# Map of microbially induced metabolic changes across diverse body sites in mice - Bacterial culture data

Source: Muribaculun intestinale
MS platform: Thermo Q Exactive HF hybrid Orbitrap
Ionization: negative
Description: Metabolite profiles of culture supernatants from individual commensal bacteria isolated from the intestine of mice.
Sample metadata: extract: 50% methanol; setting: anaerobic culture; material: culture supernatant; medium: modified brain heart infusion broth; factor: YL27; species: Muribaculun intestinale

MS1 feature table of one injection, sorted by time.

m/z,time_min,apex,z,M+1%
236.022,8.56,1.5e4,-,-
549.277,8.56,1.5e4,-,-
673.266,8.57,1.1e5,1,28
575.229,8.57,8.9e4,-,-
371.155,8.57,7.9e4,-,-
359.228,8.57,6.8e4,1,20
253.986,8.57,6.7e4,-,-
423.161,8.57,5.5e4,2,28
222.049,8.57,4.9e4,-,-
420.233,8.57,4.7e4,1,16
191.986,8.57,4.0e4,-,-
688.350,8.57,4.0e4,-,-
155.059,8.57,3.1e4,-,-
209.997,8.57,3.0e4,-,-
215.066,8.57,2.7e4,-,-
93.045,8.57,2.6e4,-,-
381.187,8.57,1.5e4,-,-
110.072,8.57,1.3e4,-,-
272.172,8.58,1.2e5,-,-
203.928,8.58,5.5e4,1,10
114.949,8.58,5.2e4,-,-
257.065,8.58,4.7e4,-,-
128.928,8.58,3.8e4,-,-
333.140,8.58,3.0e4,-,-
200.934,8.58,2.7e4,-,-
159.939,8.58,2.4e4,-,-
373.219,8.58,2.1e4,-,-
698.309,8.58,1.9e4,-,-
174.933,8.58,1.7e4,-,-
451.229,8.58,1.7e4,-,-
100.952,8.58,1.6e4,-,-
374.130,8.60,4.5e4,-,-
711.402,8.60,3.4e4,1,33
84.938,8.60,1.4e4,-,-
261.072,8.61,1.2e5,1,8
644.306,8.61,6.4e4,-,-
372.224,8.61,4.5e4,1,15
344.090,8.61,4.0e4,-,-
308.160,8.61,2.9e4,-,-
243.061,8.61,2.3e4,-,-
502.250,8.61,1.8e4,-,-
315.202,8.62,1.1e5,1,14
488.198,8.62,9.2e4,1,18
161.045,8.62,8.7e4,-,-
301.187,8.62,7.8e4,-,-
332.030,8.62,7.7e4,-,-
386.239,8.62,6.4e4,-,-
201.033,8.62,6.1e4,-,-
137.035,8.62,5.6e4,-,-
333.058,8.62,5.5e4,-,-
359.192,8.62,4.5e4,-,-
306.093,8.62,4.5e4,-,-
207.050,8.62,3.6e4,-,-
148.069,8.62,3.6e4,-,-
291.027,8.62,3.3e4,-,-
335.156,8.62,2.9e4,-,-
168.066,8.62,2.8e4,-,-
444.172,8.62,2.3e4,-,-
416.250,8.62,2.1e4,-,-
340.161,8.62,2.1e4,-,-
341.218,8.62,1.9e4,-,-
274.176,8.62,1.6e4,-,-
267.010,8.62,1.3e4,-,-
412.255,8.62,1.3e4,-,-
348.103,8.62,1.3e4,-,-
297.021,8.62,1.2e4,-,-
473.271,8.62,1.2e4,-,-
406.218,8.63,9.3e4,1,17
373.208,8.63,6.8e4,1,14
462.182,8.63,4.9e4,1,19
317.145,8.63,4.1e4,-,-
224.067,8.63,3.3e4,-,-
404.140,8.63,3.1e4,-,-
389.130,8.63,3.0e4,-,-
217.118,8.63,2.4e4,-,-
402.234,8.63,2.4e4,-,-
171.040,8.63,2.2e4,-,-
500.282,8.63,1.9e4,-,-
270.156,8.63,1.8e4,-,-
361.135,8.63,1.5e4,-,-
430.229,8.63,1.5e4,-,-
401.214,8.63,1.5e4,-,-
349.161,8.63,1.2e4,-,-
244.140,8.65,1.0e5,-,-
322.043,8.65,6.0e4,-,-
532.235,8.65,2.3e4,-,-
326.145,8.65,1.7e4,-,-
100.926,8.66,4.0e4,-,-
274.151,8.66,3.9e4,-,-
172.946,8.66,2.6e4,-,-
673.314,8.66,2.4e4,-,-
201.051,8.66,2.1e4,-,-
188.949,8.66,1.8e4,-,-
229.988,8.66,1.7e4,-,-
219.061,8.66,1.4e4,-,-
175.957,8.66,1.4e4,-,-
313.187,8.67,9.3e4,1,13
362.049,8.67,6.3e4,1,11
145.931,8.67,4.4e4,-,-
283.103,8.67,4.3e4,-,-
549.214,8.67,4.2e4,-,-
268.104,8.67,4.0e4,-,-
260.088,8.67,3.7e4,-,-
211.083,8.67,2.8e4,-,-
316.059,8.67,2.3e4,-,-
300.048,8.67,2.2e4,-,-
259.021,8.67,2.1e4,-,-
318.129,8.67,1.9e4,-,-
443.630,8.67,1.8e4,2,29
157.967,8.67,1.5e4,-,-
247.056,8.67,1.4e4,-,-
515.281,8.67,1.2e4,-,-
375.114,8.68,1.1e5,1,13
282.119,8.68,7.6e4,-,-
260.135,8.68,4.3e4,-,-
260.124,8.68,2.1e4,-,-
239.016,8.68,2.0e4,-,-
487.208,8.68,1.5e4,-,-
245.124,8.70,1.1e5,-,-
117.919,8.70,6.2e4,-,-
129.936,8.70,5.8e4,-,-
114.988,8.70,5.2e4,-,-
226.965,8.70,3.5e4,-,-
469.276,8.70,3.4e4,1,23
174.926,8.70,2.0e4,-,-
259.140,8.70,1.9e4,-,-
160.935,8.70,1.7e4,-,-
97.931,8.70,1.7e4,-,-
163.897,8.70,1.4e4,-,-
113.926,8.71,1.2e5,-,-
201.957,8.71,1.0e5,-,-
102.932,8.71,7.0e4,-,-
142.928,8.71,6.5e4,-,-
132.867,8.71,6.4e4,-,-
302.146,8.71,5.7e4,-,-
134.864,8.71,3.4e4,-,-
134.865,8.71,2.4e4,-,-
521.737,8.71,1.3e4,-,-
245.946,8.71,1.2e4,-,-
303.166,8.71,1.2e4,-,-
361.171,8.72,2.3e4,-,-
217.118,8.72,2.2e4,-,-
345.176,8.72,2.1e4,-,-
540.169,8.72,1.5e4,-,-
301.162,8.73,4.0e4,-,-
273.156,8.73,4.0e4,-,-
331.161,8.73,3.3e4,-,-
61.988,8.75,6.1e4,-,-
101.024,8.75,5.2e4,-,-
621.198,8.75,2.3e4,-,-
210.949,8.75,1.7e4,-,-
292.922,8.76,8.4e4,-,-
216.927,8.76,7.6e4,-,-
229.936,8.76,7.0e4,-,-
296.819,8.76,5.7e4,-,-
226.829,8.76,5.6e4,-,-
347.156,8.76,4.9e4,-,-
243.930,8.76,3.7e4,-,-
188.941,8.76,3.6e4,-,-
203.103,8.76,3.0e4,-,-
237.897,8.76,2.3e4,-,-
382.075,8.76,2.3e4,-,-
80.963,8.76,2.1e4,-,-
395.239,8.76,2.1e4,-,-
241.891,8.76,2.1e4,-,-
288.130,8.76,1.8e4,-,-
314.904,8.76,1.7e4,-,-
386.276,8.76,1.3e4,-,-
179.884,8.76,1.3e4,-,-
186.933,8.76,1.3e4,-,-
390.869,8.76,1.2e4,-,-
486.160,8.76,1.2e4,-,-
157.931,8.76,1.2e4,-,-
112.040,8.77,8.5e4,1,4
190.017,8.77,7.9e4,-,-
88.988,8.77,6.6e4,-,-
198.892,8.77,5.7e4,-,-
260.124,8.77,4.7e4,-,-
287.994,8.77,4.3e4,-,-
180.930,8.77,2.3e4,-,-
202.119,8.77,2.2e4,-,-
175.024,8.77,1.8e4,-,-
375.150,8.77,1.7e4,-,-
185.947,8.77,1.7e4,-,-
224.881,8.77,1.6e4,-,-
251.876,8.77,1.6e4,-,-
260.887,8.77,1.4e4,-,-
208.916,8.78,8.0e4,-,-
165.019,8.78,7.1e4,1,8
278.898,8.78,5.2e4,-,-
216.853,8.78,3.8e4,-,-
57.975,8.78,3.6e4,-,-
504.145,8.78,3.1e4,1,25
129.019,8.78,2.3e4,-,-
403.134,8.78,2.2e4,-,-
402.198,8.78,2.1e4,-,-
531.192,8.78,2.0e4,1,21
133.014,8.78,1.9e4,-,-
333.998,8.78,1.4e4,-,-
119.976,8.78,1.4e4,-,-
